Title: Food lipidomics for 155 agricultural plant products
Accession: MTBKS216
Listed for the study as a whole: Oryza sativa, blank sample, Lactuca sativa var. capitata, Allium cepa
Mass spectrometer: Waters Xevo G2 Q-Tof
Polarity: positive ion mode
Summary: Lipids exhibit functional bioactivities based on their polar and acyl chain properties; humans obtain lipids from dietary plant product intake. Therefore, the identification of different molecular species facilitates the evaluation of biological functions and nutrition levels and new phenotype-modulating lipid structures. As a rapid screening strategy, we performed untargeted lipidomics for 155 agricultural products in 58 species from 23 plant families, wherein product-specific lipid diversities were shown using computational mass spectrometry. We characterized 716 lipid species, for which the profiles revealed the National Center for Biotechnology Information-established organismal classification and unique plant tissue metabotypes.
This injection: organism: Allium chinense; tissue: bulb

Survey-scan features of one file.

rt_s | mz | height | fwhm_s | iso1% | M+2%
67 | 118.085 | 2.9e2 | 2 | - | -
67 | 330.951 | 3.7e2 | 2 | - | -
68 | 190.959 | 6.3e2 | 2 | - | -
68 | 182.985 | 4.2e2 | 3 | - | -
68 | 496.905 | 3.2e2 | 3 | - | -
68 | 145.013 | 2.9e2 | 3 | - | -
68 | 131.052 | 3.5e2 | 1 | - | -
68 | 170.129 | 8.7e2 | 4 | - | -
68 | 149.933 | 7.9e2 | 2 | - | -
68 | 172.952 | 3.7e2 | 2 | - | -
68 | 129.100 | 3.4e2 | 6 | - | -
69 | 188.957 | 7.9e2 | 5 | - | -
69 | 147.934 | 6.3e2 | 2 | - | -
69 | 267.004 | 7.9e2 | 1 | - | -
69 | 155.974 | 4.5e2 | 3 | - | -
69 | 144.980 | 5.3e2 | 8 | - | -
69 | 190.957 | 7.2e2 | 5 | - | -
70 | 550.993 | 3.7e2 | 2 | - | -
70 | 298.973 | 5.9e2 | 3 | - | -
70 | 170.127 | 5.2e2 | 2 | - | -
71 | 171.148 | 8.2e2 | 6 | - | -
72 | 171.151 | 8.5e2 | 2 | - | -
72 | 182.985 | 3.6e2 | 3 | - | -
72 | 376.908 | 3.0e2 | 2 | - | -
72 | 298.972 | 7.9e2 | 4 | - | -
73 | 332.273 | 7.3e2 | 1 | - | -
73 | 266.997 | 4.2e2 | 2 | - | -
74 | 316.318 | 5.4e2 | 3 | - | -
74 | 316.328 | 4.7e2 | 3 | - | -
74 | 129.107 | 3.0e2 | 1 | - | -
74 | 170.126 | 5.9e2 | 4 | - | -
74 | 131.051 | 4.9e2 | 1 | - | -
74 | 279.174 | 3.4e2 | 2 | - | -
74 | 333.287 | 2.9e2 | 2 | - | -
74 | 279.232 | 7.2e2 | 3 | - | -
74 | 197.001 | 4.7e2 | 5 | - | -
74 | 111.092 | 3.4e2 | 2 | - | -
75 | 113.039 | 3.5e2 | 1 | - | -
75 | 301.215 | 5.0e2 | 1 | - | -
75 | 170.135 | 3.0e2 | 3 | - | -
75 | 211.109 | 2.9e2 | 3 | - | -
76 | 131.052 | 3.4e2 | 1 | - | -
76 | 332.939 | 3.0e2 | 2 | - | -
76 | 332.282 | 7.2e2 | 2 | 22 | -
76 | 169.136 | 3.1e2 | 1 | - | -
76 | 332.279 | 8.2e2 | 3 | - | -
76 | 182.985 | 4.9e2 | 2 | - | -
76 | 188.954 | 7.5e2 | 2 | - | -
76 | 265.140 | 3.8e2 | 2 | - | -
77 | 267.172 | 9.2e2 | 4 | - | -
77 | 207.162 | 5.9e2 | 2 | - | -
77 | 114.092 | 3.8e2 | 2 | - | -
77 | 139.119 | 3.6e2 | 2 | - | -
77 | 113.043 | 7.2e2 | 1 | - | -
77 | 191.070 | 3.2e2 | 4 | - | -
78 | 144.982 | 5.1e2 | 5 | - | -
78 | 199.168 | 4.9e2 | 4 | - | -
78 | 167.032 | 4.6e2 | 2 | - | -
78 | 149.933 | 7.5e2 | 6 | - | -
78 | 317.286 | 3.7e2 | 4 | - | -
78 | 199.172 | 3.2e2 | 2 | - | -
79 | 265.145 | 5.3e2 | 5 | - | -
79 | 207.154 | 3.9e2 | 2 | - | -
79 | 129.103 | 3.7e2 | 3 | - | -
79 | 211.114 | 3.0e2 | 2 | - | -
79 | 111.091 | 3.0e2 | 4 | - | -
79 | 150.026 | 7.2e2 | 6 | - | -
79 | 168.926 | 6.5e2 | 1 | - | -
79 | 113.039 | 3.4e2 | 2 | - | -
79 | 187.128 | 3.0e2 | 3 | - | -
80 | 155.972 | 3.6e2 | 2 | - | -
80 | 298.973 | 3.8e2 | 3 | - | -
80 | 182.981 | 3.6e2 | 4 | - | -
81 | 197.001 | 6.3e2 | 1 | - | -
82 | 171.147 | 7.0e2 | 5 | - | -
82 | 316.322 | 6.0e2 | 3 | - | -
84 | 1124.581 | 6.2e2 | 2 | - | -
84 | 149.926 | 5.0e2 | 2 | - | -
84 | 199.164 | 3.9e2 | 2 | - | -
84 | 146.971 | 5.2e2 | 2 | - | -
85 | 190.953 | 6.2e2 | 2 | - | -
85 | 197.003 | 5.4e2 | 1 | - | -
85 | 146.982 | 4.6e2 | 1 | - | -
85 | 213.179 | 3.2e2 | 1 | - | -
85 | 129.097 | 3.2e2 | 2 | - | -
85 | 113.044 | 3.0e2 | 2 | - | -
85 | 170.128 | 7.5e2 | 7 | - | -
86 | 199.171 | 4.3e2 | 4 | - | -
86 | 171.151 | 7.5e2 | 5 | - | -
86 | 129.103 | 5.7e2 | 2 | - | -
87 | 183.140 | 3.1e2 | 2 | - | -
88 | 182.984 | 6.5e2 | 2 | - | -
88 | 234.059 | 3.4e2 | 2 | - | -
88 | 279.151 | 3.8e2 | 1 | - | -
89 | 301.224 | 5.9e2 | 2 | - | -
89 | 111.094 | 5.4e2 | 3 | - | -
89 | 213.185 | 3.3e2 | 2 | - | -
90 | 196.999 | 2.9e2 | 3 | - | -
90 | 144.980 | 4.7e2 | 2 | - | -
91 | 144.985 | 6.0e2 | 2 | - | -
